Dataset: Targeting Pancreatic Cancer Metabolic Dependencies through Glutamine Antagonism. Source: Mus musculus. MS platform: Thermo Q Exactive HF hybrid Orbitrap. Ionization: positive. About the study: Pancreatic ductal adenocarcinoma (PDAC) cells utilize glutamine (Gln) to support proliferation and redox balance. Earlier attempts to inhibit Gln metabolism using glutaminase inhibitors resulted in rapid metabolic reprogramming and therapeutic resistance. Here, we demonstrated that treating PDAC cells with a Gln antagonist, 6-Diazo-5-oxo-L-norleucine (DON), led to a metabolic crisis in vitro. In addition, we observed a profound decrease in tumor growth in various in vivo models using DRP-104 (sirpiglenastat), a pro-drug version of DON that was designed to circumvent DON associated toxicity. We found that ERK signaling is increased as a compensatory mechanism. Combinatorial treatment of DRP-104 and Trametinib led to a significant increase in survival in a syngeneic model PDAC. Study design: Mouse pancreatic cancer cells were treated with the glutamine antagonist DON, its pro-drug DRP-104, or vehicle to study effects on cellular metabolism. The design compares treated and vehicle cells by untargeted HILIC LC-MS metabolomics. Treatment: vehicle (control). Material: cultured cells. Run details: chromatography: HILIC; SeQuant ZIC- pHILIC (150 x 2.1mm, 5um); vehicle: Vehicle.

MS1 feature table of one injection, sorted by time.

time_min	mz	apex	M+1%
20.84	121.9768	4.2e4	-
20.84	121.9992	3.3e4	-
20.91	152.0566	3.4e4	-
20.93	121.9971	3.2e4	-
20.96	121.9738	4.1e4	-
20.96	121.9516	3.2e4	-
21.03	121.9739	3.9e4	-
21.09	121.9745	3.7e4	-
21.09	121.9519	3.1e4	-
21.12	212.1509	6.6e4	-
21.16	212.0399	6.3e4	-
21.16	212.0339	5.8e4	-
21.16	212.1490	4.9e4	-
21.16	121.9766	3.3e4	-
21.25	252.0481	3.9e4	-
21.27	212.0340	5.8e4	-
21.30	121.9663	1.1e5	-
21.34	103.9557	1.2e5	-
21.52	217.1066	3.1e4	-
21.55	121.9709	3.8e4	-
21.57	103.9558	1.1e5	-
21.66	212.1523	6.1e4	-
21.72	121.9727	4.0e4	-
21.86	252.0487	3.9e4	-
21.88	212.1520	5.4e4	-
22.02	212.0385	7.7e4	-
22.09	121.9950	3.0e4	-
22.11	212.1504	6.0e4	-
22.15	193.1335	3.3e4	-
22.18	78.0743	3.0e4	-
22.27	212.0403	5.2e4	-
22.29	121.9663	1.4e5	-
22.36	217.1068	3.4e4	-
22.38	252.0483	5.0e4	-
22.38	121.9721	4.2e4	-
22.38	158.1539	4.1e4	-
22.49	251.0538	5.6e4	-
22.54	212.0402	5.2e4	-
22.54	121.9734	4.0e4	-
22.56	212.1526	3.8e4	-
22.65	212.1496	5.5e4	-
22.67	78.0516	2.9e4	-
22.70	103.9557	1.2e5	-
22.72	121.9726	3.8e4	-
22.79	212.1511	6.5e4	-
22.79	214.1682	3.2e4	-
22.79	105.1025	3.2e4	-
22.81	445.1632	8.6e4	-
22.83	103.9557	1.1e5	-
22.83	212.0401	6.1e4	-
22.88	121.9745	4.0e4	-
22.92	193.0948	7.6e4	-
22.97	121.9767	3.0e4	-
22.99	212.0341	6.4e4	-
23.01	168.0688	8.7e4	-
23.13	252.0482	5.5e4	-
23.26	212.0385	6.7e4	-
23.37	212.1494	4.9e4	-
23.37	193.1336	3.0e4	-
23.42	374.9021	4.7e4	-
23.44	121.9745	4.0e4	-
23.51	143.0396	1.3e5	-
23.53	103.9558	1.2e5	-
23.53	212.1509	7.0e4	-
23.53	121.9736	4.1e4	-
23.67	121.9740	3.7e4	-
23.74	212.0387	6.0e4	-
23.76	144.9276	2.1e5	-
23.76	121.9714	3.7e4	-
23.85	212.1515	6.1e4	-
23.85	212.0404	4.5e4	17
23.85	78.0636	3.0e4	-
23.96	121.9713	4.0e4	-
24.05	121.9663	1.3e5	-
24.10	103.9557	1.1e5	-
24.14	121.9726	4.3e4	-
24.14	250.8913	3.2e4	-
24.19	226.9043	8.6e4	-
24.23	186.9119	1.5e5	-
24.23	212.0406	4.2e4	-
24.23	121.9737	3.8e4	-
24.30	212.0386	5.4e4	-
24.33	241.1542	3.4e4	-
24.35	266.8961	4.8e4	-
24.42	121.9663	1.5e5	-
24.42	160.1808	6.4e4	-
24.49	123.9644	5.7e4	-
24.59	128.9265	1.1e5	-
24.59	128.9798	1.1e5	-
24.59	130.9665	1.1e5	-
24.66	121.9725	1.5e5	-
24.66	405.1982	1.3e5	20
24.66	139.1230	6.1e4	-
24.66	121.9898	3.0e4	-
24.70	78.0510	1.7e5	-
24.70	78.0625	1.5e5	-
24.70	121.9504	1.3e5	-
24.70	487.8947	1.2e5	-
24.70	78.0377	6.0e4	-
24.70	186.9117	5.6e4	-
